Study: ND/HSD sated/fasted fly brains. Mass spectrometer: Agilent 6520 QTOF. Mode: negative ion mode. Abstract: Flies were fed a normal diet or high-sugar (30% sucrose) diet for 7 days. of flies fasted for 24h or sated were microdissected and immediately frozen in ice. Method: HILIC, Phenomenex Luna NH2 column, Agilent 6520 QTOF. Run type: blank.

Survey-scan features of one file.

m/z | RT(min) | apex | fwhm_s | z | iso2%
1010.029 | 9.31 | 5.8e2 | 17 | - | -
1042.044 | 9.32 | 8.5e2 | 5 | - | -
204.913 | 9.32 | 6.5e2 | 30 | - | -
241.217 | 9.34 | 7.0e2 | 17 | - | -
257.925 | 9.34 | 6.0e2 | 5 | - | -
156.985 | 9.34 | 5.3e2 | 6 | - | -
274.880 | 9.34 | 5.2e2 | 8 | - | -
199.170 | 9.36 | 8.0e2 | 55 | - | -
209.066 | 9.36 | 7.9e2 | 20 | - | -
253.020 | 9.36 | 6.5e2 | 12 | - | -
396.859 | 9.36 | 6.1e2 | 26 | - | -
335.900 | 9.36 | 5.7e2 | 37 | - | -
338.890 | 9.36 | 5.4e2 | 7 | - | -
330.906 | 9.36 | 5.2e2 | 11 | - | -
234.922 | 9.37 | 1.1e3 | 12 | - | -
358.876 | 9.37 | 7.7e2 | 16 | - | -
198.956 | 9.37 | 7.2e2 | 7 | - | -
211.065 | 9.39 | 5.7e2 | 21 | - | -
192.069 | 9.39 | 5.4e2 | 13 | - | -
280.982 | 9.41 | 6.8e2 | 27 | - | -
337.896 | 9.41 | 6.1e2 | 32 | - | -
174.059 | 9.46 | 6.8e2 | 11 | - | -
150.937 | 9.46 | 6.8e2 | 14 | - | -
112.985 | 9.46 | 6.4e2 | 19 | - | -
235.183 | 9.46 | 6.2e2 | 12 | - | -
908.056 | 9.46 | 6.0e2 | 28 | - | -
152.936 | 9.46 | 6.0e2 | 20 | - | -
230.985 | 9.46 | 5.8e2 | 14 | - | -
120.037 | 9.47 | 8.1e2 | 48 | - | -
958.969 | 9.51 | 7.9e2 | 55 | - | -
807.987 | 9.51 | 6.8e2 | 34 | - | -
235.180 | 9.51 | 6.7e2 | 85 | - | -
94.979 | 9.51 | 5.7e2 | 9 | - | -
134.974 | 9.52 | 8.1e2 | 9 | - | -
135.969 | 9.52 | 7.0e2 | 18 | - | -
241.214 | 9.52 | 6.6e2 | 10 | - | -
137.935 | 9.52 | 5.8e2 | 19 | - | -
263.045 | 9.52 | 5.2e2 | 18 | - | -
177.035 | 9.54 | 8.2e2 | 6 | - | -
198.953 | 9.54 | 5.1e2 | 7 | - | -
171.139 | 9.56 | 1.1e3 | 9 | - | -
256.234 | 9.56 | 5.9e2 | 13 | - | -
214.916 | 9.59 | 7.5e2 | 8 | - | -
212.913 | 9.61 | 6.3e2 | 45 | - | -
227.201 | 9.62 | 7.7e2 | 33 | - | -
173.073 | 9.62 | 5.1e2 | 6 | - | -
325.019 | 9.64 | 8.6e2 | 17 | - | -
177.040 | 9.69 | 9.5e2 | 33 | - | -
257.925 | 9.69 | 5.1e2 | 6 | - | -
983.998 | 9.72 | 1.1e3 | 40 | - | -
120.039 | 9.72 | 7.9e2 | 12 | - | -
209.933 | 9.72 | 7.6e2 | 58 | - | -
337.902 | 9.72 | 6.4e2 | 14 | - | -
1031.975 | 9.74 | 6.9e2 | 19 | - | -
152.937 | 9.74 | 5.3e2 | 8 | - | -
261.059 | 9.77 | 7.6e2 | 8 | - | -
352.853 | 9.77 | 6.2e2 | 21 | - | -
173.078 | 9.77 | 5.1e2 | 9 | - | -
214.912 | 9.79 | 7.4e2 | 18 | - | -
275.106 | 9.82 | 8.0e2 | 10 | - | -
312.904 | 9.82 | 6.8e2 | 36 | - | -
152.934 | 9.82 | 5.9e2 | 14 | - | -
881.024 | 9.82 | 5.7e2 | 101 | - | -
138.019 | 9.87 | 5.4e2 | 20 | - | -
177.039 | 9.91 | 7.7e2 | 24 | - | -
325.016 | 9.92 | 7.1e2 | 4 | - | -
364.890 | 9.92 | 6.6e2 | 22 | - | -
253.019 | 9.96 | 7.3e2 | 24 | - | -
243.179 | 9.96 | 7.0e2 | 15 | - | -
180.989 | 9.96 | 6.7e2 | 9 | - | -
176.929 | 9.99 | 9.7e2 | 15 | - | -
120.039 | 9.99 | 6.6e2 | 6 | - | -
388.813 | 9.99 | 5.7e2 | 25 | - | -
263.046 | 9.99 | 5.1e2 | 9 | - | -
1015.981 | 10.01 | 8.6e2 | 12 | - | -
706.995 | 10.04 | 7.2e2 | 50 | - | -
253.016 | 10.06 | 5.4e2 | 12 | - | -
337.896 | 10.06 | 5.2e2 | 14 | - | -
807.994 | 10.07 | 7.1e2 | 36 | - | -
254.903 | 10.14 | 9.1e2 | 22 | - | -
417.070 | 10.14 | 5.5e2 | 25 | - | -
270.883 | 10.16 | 1.2e3 | 15 | - | -
186.971 | 10.16 | 8.6e2 | 26 | - | -
325.021 | 10.16 | 7.4e2 | 8 | - | -
138.941 | 10.19 | 9.9e2 | 65 | - | -
120.036 | 10.22 | 7.6e2 | 12 | - | -
196.904 | 10.22 | 6.2e2 | 16 | - | -
230.914 | 10.24 | 7.0e2 | 70 | - | -
216.916 | 10.24 | 5.9e2 | 8 | - | -
605.993 | 10.24 | 5.4e2 | 23 | - | -
254.958 | 10.26 | 1.0e3 | 89 | - | -
177.042 | 10.26 | 1.0e3 | 32 | - | -
358.877 | 10.26 | 7.1e2 | 43 | - | -
119.975 | 10.31 | 5.3e2 | 31 | - | -
706.991 | 10.32 | 8.1e2 | 11 | - | -
135.971 | 10.32 | 5.6e2 | 22 | - | -
794.006 | 10.32 | 5.6e2 | 25 | - | -
968.996 | 10.32 | 5.5e2 | 9 | - | -
173.076 | 10.32 | 5.2e2 | 40 | - | -
256.234 | 10.36 | 5.1e2 | 27 | - | -
285.046 | 10.41 | 8.5e2 | 30 | - | -
330.904 | 10.41 | 5.3e2 | 16 | - | -
261.057 | 10.42 | 6.9e2 | 39 | - | -
958.972 | 10.42 | 6.7e2 | 79 | - | -
217.002 | 10.44 | 5.1e2 | 9 | - | -
227.199 | 10.46 | 6.4e2 | 12 | - | -
228.161 | 10.47 | 9.6e2 | 9 | - | -
120.038 | 10.51 | 8.8e2 | 30 | - | -
209.065 | 10.51 | 5.3e2 | 29 | - | -
706.995 | 10.51 | 5.1e2 | 26 | - | -
274.882 | 10.54 | 6.3e2 | 27 | - | -
204.912 | 10.56 | 1.0e3 | 15 | - | -
212.911 | 10.56 | 5.8e2 | 17 | - | -
186.971 | 10.56 | 5.5e2 | 5 | - | -
214.916 | 10.61 | 8.9e2 | 5 | - | -
253.019 | 10.62 | 7.2e2 | 15 | - | -
112.985 | 10.62 | 5.4e2 | 61 | - | -
997.018 | 10.64 | 7.7e2 | 42 | - | -
177.037 | 10.64 | 6.5e2 | 11 | - | -
1010.025 | 10.66 | 8.5e2 | 11 | - | -
199.170 | 10.67 | 1.1e3 | 17 | - | -
186.974 | 10.67 | 6.3e2 | 12 | - | -
293.891 | 10.67 | 5.6e2 | 6 | - | -
366.885 | 10.69 | 7.9e2 | 26 | - | -
152.936 | 10.72 | 6.4e2 | 40 | - | -
137.935 | 10.72 | 6.0e2 | 17 | - | -
312.901 | 10.74 | 5.6e2 | 9 | - | -
176.928 | 10.76 | 1.1e3 | 54 | - | -
339.031 | 10.76 | 6.1e2 | 42 | - | -
270.927 | 10.79 | 5.9e2 | 12 | - | -
174.057 | 10.81 | 6.0e2 | 21 | - | -
198.959 | 10.81 | 5.3e2 | 10 | - | -
388.814 | 10.82 | 5.4e2 | 55 | - | -
177.039 | 10.84 | 9.0e2 | 8 | - | -
352.856 | 10.84 | 7.6e2 | 73 | - | -
253.018 | 10.84 | 7.0e2 | 11 | - | -
227.198 | 10.84 | 5.7e2 | 9 | - | -
196.902 | 10.87 | 7.3e2 | 24 | - | -
214.910 | 10.89 | 8.1e2 | 16 | - | -
186.971 | 10.89 | 6.9e2 | 26 | - | -
287.911 | 10.92 | 1.1e3 | 83 | - | -
311.901 | 10.92 | 5.4e2 | 28 | - | -
214.917 | 10.94 | 7.2e2 | 9 | - | -
235.183 | 10.94 | 5.6e2 | 16 | - | -
254.903 | 10.97 | 1.0e3 | 87 | - | -
807.992 | 10.97 | 5.8e2 | 38 | - | -
137.936 | 10.97 | 5.7e2 | 19 | - | -
227.201 | 10.99 | 7.9e2 | 70 | - | -
135.969 | 11.01 | 7.1e2 | 9 | - | -
254.958 | 11.02 | 1.1e3 | 37 | - | -
417.069 | 11.02 | 5.5e2 | 7 | - | -
293.889 | 11.07 | 7.6e2 | 14 | - | -
261.055 | 11.07 | 5.5e2 | 66 | - | -
176.931 | 11.09 | 7.4e2 | 7 | - | -
230.917 | 11.09 | 6.2e2 | 31 | - | -
188.938 | 11.12 | 8.2e2 | 63 | - | -
327.013 | 11.12 | 6.5e2 | 25 | - | -
364.885 | 11.14 | 1.2e3 | 13 | - | -
274.876 | 11.14 | 6.2e2 | 8 | - | -
272.880 | 11.14 | 5.2e2 | 12 | - | -
140.937 | 11.14 | 5.2e2 | 17 | - | -
121.031 | 11.16 | 6.8e2 | 14 | - | -
330.907 | 11.16 | 5.8e2 | 7 | - | -
212.909 | 11.16 | 5.3e2 | 7 | - | -
119.976 | 11.17 | 5.1e2 | 47 | - | -
254.962 | 11.19 | 1.0e3 | 9 | - | -
271.083 | 11.19 | 5.1e2 | 14 | - | -
208.067 | 11.21 | 7.4e2 | 6 | - | -
370.870 | 11.21 | 5.8e2 | 10 | - | -
268.898 | 11.21 | 5.1e2 | 37 | - | -
354.856 | 11.22 | 5.2e2 | 18 | - | -
312.900 | 11.26 | 6.7e2 | 26 | - | -
339.035 | 11.26 | 5.8e2 | 19 | - | -
214.916 | 11.27 | 1.2e3 | 19 | - | -
135.970 | 11.27 | 6.9e2 | 24 | - | -
270.879 | 11.31 | 9.4e2 | 10 | - | -
186.973 | 11.32 | 6.6e2 | 23 | - | -
706.993 | 11.34 | 6.3e2 | 45 | - | -
270.883 | 11.36 | 1.2e3 | 19 | - | -
192.902 | 11.36 | 1.2e3 | 114 | - | -
293.891 | 11.36 | 6.6e2 | 24 | - | -
287.909 | 11.37 | 7.7e2 | 14 | - | -
370.862 | 11.37 | 6.4e2 | 7 | - | -
366.886 | 11.39 | 9.9e2 | 53 | - | -
112.984 | 11.39 | 6.3e2 | 37 | - | -
156.985 | 11.39 | 6.2e2 | 9 | - | -
605.991 | 11.39 | 5.3e2 | 7 | - | -
325.019 | 11.42 | 9.3e2 | 25 | - | -
196.901 | 11.44 | 7.7e2 | 12 | - | -
327.012 | 11.44 | 6.6e2 | 18 | - | -
198.958 | 11.44 | 6.1e2 | 13 | - | -
199.169 | 11.47 | 7.6e2 | 27 | - | -
294.888 | 11.47 | 6.6e2 | 14 | - | -
257.924 | 11.47 | 5.3e2 | 9 | - | -
274.882 | 11.49 | 7.3e2 | 63 | - | -
220.887 | 11.49 | 5.9e2 | 32 | - | -
235.180 | 11.51 | 6.9e2 | 31 | - | -
908.054 | 11.51 | 5.2e2 | 19 | - | -
173.079 | 11.52 | 5.2e2 | 8 | - | -
227.202 | 11.54 | 6.3e2 | 11 | - | -
339.034 | 11.54 | 5.7e2 | 10 | - | -
312.897 | 11.54 | 5.5e2 | 13 | - | -
325.019 | 11.56 | 9.8e2 | 40 | - | -
285.044 | 11.57 | 8.3e2 | 13 | - | -
188.936 | 11.59 | 8.2e2 | 23 | - | -
352.853 | 11.59 | 7.4e2 | 12 | - | -
253.020 | 11.59 | 7.2e2 | 23 | - | -
120.037 | 11.59 | 6.9e2 | 62 | - | -
196.934 | 11.59 | 5.5e2 | 5 | - | -
235.179 | 11.61 | 6.6e2 | 7 | - | -
388.818 | 11.61 | 5.2e2 | 9 | - | -
270.886 | 11.67 | 1.1e3 | 9 | - | -
121.029 | 11.67 | 8.5e2 | 28 | - | -
270.927 | 11.67 | 7.7e2 | 14 | - | -
235.182 | 11.67 | 6.7e2 | 16 | - | -
176.928 | 11.69 | 1.2e3 | 59 | - | -
212.912 | 11.69 | 7.1e2 | 27 | - | -
253.017 | 11.69 | 7.0e2 | 7 | - | -
134.972 | 11.71 | 1.0e3 | 65 | - | -
177.041 | 11.71 | 7.9e2 | 8 | - | -
152.938 | 11.71 | 7.4e2 | 29 | - | -
138.020 | 11.71 | 5.9e2 | 17 | - | -
171.138 | 11.72 | 1.2e3 | 108 | - | -
270.929 | 11.72 | 8.7e2 | 22 | - | -
177.037 | 11.72 | 8.5e2 | 28 | - | -
339.034 | 11.72 | 6.8e2 | 14 | - | -
174.059 | 11.72 | 5.4e2 | 19 | - | -
352.858 | 11.74 | 7.4e2 | 16 | - | -
997.013 | 11.74 | 6.8e2 | 39 | - | -
388.811 | 11.74 | 6.6e2 | 10 | - | -
256.236 | 11.74 | 5.5e2 | 9 | - | -
173.077 | 11.76 | 5.5e2 | 18 | - | -
150.941 | 11.76 | 5.5e2 | 22 | - | -
208.068 | 11.77 | 9.4e2 | 29 | - | -
214.920 | 11.77 | 9.3e2 | 9 | - | -
314.929 | 11.77 | 6.1e2 | 10 | - | -
285.047 | 11.77 | 5.5e2 | 9 | - | -
249.032 | 11.79 | 1.2e3 | 26 | - | -
152.033 | 11.79 | 5.9e2 | 10 | - | -
366.883 | 11.81 | 7.5e2 | 42 | - | -
198.959 | 11.81 | 7.1e2 | 16 | - | -
230.914 | 11.84 | 7.0e2 | 45 | - | -
158.951 | 11.84 | 5.3e2 | 9 | - | -
253.017 | 11.87 | 6.9e2 | 12 | - | -
370.865 | 11.89 | 7.1e2 | 19 | - | -
119.975 | 11.89 | 6.3e2 | 24 | - | -
285.101 | 11.91 | 1.1e3 | 17 | - | -
293.889 | 11.91 | 8.5e2 | 20 | - | -
174.061 | 11.91 | 7.8e2 | 8 | - | -
120.039 | 11.92 | 6.0e2 | 11 | - | -
807.989 | 11.92 | 5.3e2 | 31 | - | -
198.961 | 11.94 | 6.0e2 | 8 | - | -
227.198 | 11.96 | 7.1e2 | 9 | - | -
227.201 | 11.97 | 5.2e2 | 23 | - | -
186.971 | 11.99 | 5.2e2 | 14 | - | -
193.053 | 12.04 | 1.0e3 | 22 | - | -
249.034 | 12.04 | 8.9e2 | 21 | - | -
114.925 | 12.06 | 7.8e2 | 96 | - | -
352.860 | 12.07 | 5.6e2 | 11 | - | -
370.870 | 12.14 | 6.0e2 | 28 | - | -
186.975 | 12.14 | 5.9e2 | 10 | - | -
129.091 | 12.16 | 5.9e2 | 8 | - | -
1000.931 | 12.17 | 1.2e3 | 14 | - | -
198.962 | 12.17 | 6.4e2 | 13 | - | -
270.928 | 12.19 | 5.2e2 | 9 | - | -
235.178 | 12.21 | 5.9e2 | 12 | - | -
233.044 | 12.26 | 8.0e2 | 10 | - | -
253.018 | 12.26 | 6.5e2 | 10 | - | -
270.885 | 12.27 | 7.9e2 | 8 | - | -
285.102 | 12.27 | 7.7e2 | 10 | - | -
294.888 | 12.27 | 5.3e2 | 13 | - | -
984.003 | 12.31 | 1.0e3 | 23 | - | -
193.056 | 12.32 | 5.8e2 | 5 | - | -
214.919 | 12.34 | 8.5e2 | 23 | - | -
354.853 | 12.34 | 5.1e2 | 39 | - | -
270.880 | 12.36 | 7.3e2 | 11 | - | -
156.986 | 12.37 | 7.4e2 | 18 | - | -
196.929 | 12.37 | 5.8e2 | 7 | - | -
253.020 | 12.41 | 5.9e2 | 24 | - | -
156.990 | 12.42 | 7.9e2 | 23 | - | -
294.895 | 12.42 | 5.2e2 | 6 | - | -
192.902 | 12.44 | 8.9e2 | 35 | - | -
233.042 | 12.46 | 7.6e2 | 13 | - | -
152.936 | 12.46 | 6.3e2 | 14 | - | -
958.971 | 12.46 | 5.1e2 | 71 | - | -
258.923 | 12.47 | 1.2e3 | 14 | - | -
174.061 | 12.47 | 6.0e2 | 7 | - | -
188.938 | 12.49 | 1.2e3 | 74 | - | -
192.956 | 12.51 | 5.4e2 | 12 | - | -
706.994 | 12.51 | 5.1e2 | 41 | - | -
204.914 | 12.52 | 1.0e3 | 7 | - | -
122.967 | 12.52 | 9.8e2 | 65 | - | -
134.972 | 12.52 | 9.5e2 | 25 | - | -
212.911 | 12.54 | 5.1e2 | 19 | - | -
285.045 | 12.57 | 6.0e2 | 19 | - | -
983.996 | 12.61 | 7.7e2 | 49 | - | -
288.912 | 12.71 | 9.9e2 | 11 | - | -
217.005 | 12.71 | 7.0e2 | 13 | - | -
137.936 | 12.71 | 5.9e2 | 33 | - | -
176.928 | 12.74 | 8.8e2 | 35 | - | -
233.044 | 12.74 | 8.3e2 | 23 | - | -
270.879 | 12.79 | 9.6e2 | 20 | - | -
249.031 | 12.79 | 7.6e2 | 9 | - | -
330.900 | 12.81 | 5.4e2 | 27 | - | -
129.091 | 12.82 | 6.0e2 | 18 | - | -
294.891 | 12.82 | 5.6e2 | 15 | - | -
285.099 | 12.84 | 1.1e3 | 54 | - | -
192.069 | 12.84 | 6.8e2 | 44 | - | -
254.905 | 12.84 | 6.6e2 | 6 | - | -
227.200 | 12.84 | 5.8e2 | 31 | - | -
204.912 | 12.86 | 1.1e3 | 50 | - | -
270.884 | 12.86 | 1.1e3 | 16 | - | -
287.910 | 12.86 | 7.5e2 | 13 | - | -
984.006 | 12.86 | 6.6e2 | 9 | - | -
1062.022 | 12.86 | 5.2e2 | 40 | - | -
199.170 | 12.87 | 6.1e2 | 72 | - | -
274.881 | 12.91 | 5.8e2 | 10 | - | -
253.018 | 12.92 | 5.5e2 | 23 | - | -
807.988 | 12.94 | 6.6e2 | 21 | - | -
605.999 | 12.94 | 5.6e2 | 12 | - | -
706.992 | 12.94 | 5.4e2 | 14 | - | -
257.921 | 12.94 | 5.4e2 | 9 | - | -
193.053 | 12.96 | 7.6e2 | 42 | - | -
370.866 | 12.97 | 7.0e2 | 69 | - | -
212.909 | 12.97 | 5.1e2 | 9 | - | -
156.985 | 12.99 | 8.0e2 | 32 | - | -
177.037 | 12.99 | 7.5e2 | 23 | - | -
230.917 | 12.99 | 7.4e2 | 16 | - | -
352.865 | 13.01 | 6.0e2 | 9 | - | -
214.915 | 13.02 | 9.4e2 | 11 | - | -
208.072 | 13.02 | 9.3e2 | 14 | - | -
691.974 | 13.04 | 1.0e3 | 70 | - | -
254.903 | 13.04 | 8.0e2 | 11 | - | -
192.954 | 13.04 | 6.9e2 | 30 | - | -
270.931 | 13.06 | 8.8e2 | 23 | - | -
396.861 | 13.07 | 5.2e2 | 9 | - | -
188.933 | 13.09 | 6.7e2 | 8 | - | -
150.939 | 13.09 | 5.3e2 | 13 | - | -
230.912 | 13.11 | 5.2e2 | 7 | - | -
214.919 | 13.12 | 9.0e2 | 12 | - | -
212.908 | 13.14 | 6.0e2 | 11 | - | -
138.018 | 13.14 | 5.7e2 | 6 | - | -
156.989 | 13.16 | 1.2e3 | 15 | - | -
235.182 | 13.16 | 6.9e2 | 40 | - | -
285.042 | 13.16 | 5.7e2 | 9 | - | -
114.925 | 13.17 | 1.1e3 | 26 | - | -
257.925 | 13.17 | 5.4e2 | 19 | - | -
122.969 | 13.17 | 5.2e2 | 20 | - | -
188.939 | 13.19 | 6.0e2 | 10 | - | -
208.069 | 13.22 | 8.5e2 | 66 | - | -
327.014 | 13.24 | 5.2e2 | 41 | - | -
254.907 | 13.26 | 7.8e2 | 9 | - | -
270.930 | 13.27 | 1.0e3 | 11 | - | -
285.048 | 13.27 | 6.0e2 | 13 | - | -
186.973 | 13.31 | 7.6e2 | 39 | - | -
248.872 | 13.31 | 5.1e2 | 5 | - | -
220.886 | 13.36 | 7.1e2 | 19 | - | -
233.044 | 13.37 | 6.8e2 | 19 | - | -
294.888 | 13.37 | 6.2e2 | 6 | - | -
254.903 | 13.37 | 5.9e2 | 9 | - | -
193.055 | 13.41 | 8.6e2 | 33 | - | -
196.904 | 13.41 | 5.9e2 | 7 | - | -
339.032 | 13.42 | 5.1e2 | 23 | - | -
365.887 | 13.44 | 5.9e2 | 6 | - | -
352.860 | 13.46 | 7.5e2 | 28 | - | -
212.911 | 13.49 | 6.6e2 | 9 | - | -
312.897 | 13.49 | 6.3e2 | 8 | - | -
220.889 | 13.49 | 5.3e2 | 11 | - | -
997.010 | 13.49 | 5.3e2 | 66 | - | -
176.928 | 13.51 | 8.0e2 | 27 | - | -
253.019 | 13.51 | 7.0e2 | 20 | - | -
214.918 | 13.52 | 1.1e3 | 24 | - | -
115.076 | 13.52 | 7.2e2 | 64 | - | -
330.905 | 13.52 | 6.1e2 | 8 | - | -
150.942 | 13.52 | 5.9e2 | 26 | - | -
285.097 | 13.54 | 7.6e2 | 12 | - | -
208.071 | 13.54 | 5.9e2 | 26 | - | -
283.262 | 13.56 | 9.5e2 | 30 | - | -
249.033 | 13.56 | 7.7e2 | 10 | - | -
177.038 | 13.57 | 5.6e2 | 13 | - | -
293.890 | 13.59 | 1.0e3 | 27 | - | -
188.901 | 13.62 | 5.4e2 | 12 | - | -
230.913 | 13.62 | 5.3e2 | 7 | - | -
120.038 | 13.66 | 7.7e2 | 11 | - | -
254.906 | 13.67 | 8.0e2 | 9 | - | -
294.887 | 13.67 | 6.6e2 | 18 | - | -
352.859 | 13.69 | 1.1e3 | 45 | - | -
270.930 | 13.69 | 1.0e3 | 28 | - | -
98.952 | 13.69 | 8.3e2 | 27 | - | -
257.923 | 13.69 | 5.5e2 | 19 | - | -
289.908 | 13.71 | 6.4e2 | 16 | - | -
220.887 | 13.72 | 6.2e2 | 8 | - | -
140.936 | 13.72 | 5.2e2 | 20 | - | -
94.981 | 13.74 | 1.1e3 | 24 | - | -
270.925 | 13.74 | 1.0e3 | 18 | - | -
233.047 | 13.74 | 5.6e2 | 9 | - | -
192.954 | 13.76 | 8.8e2 | 27 | - | -
330.900 | 13.76 | 6.8e2 | 8 | - | -
253.014 | 13.76 | 6.6e2 | 7 | - | -
204.915 | 13.76 | 5.4e2 | 8 | - | -
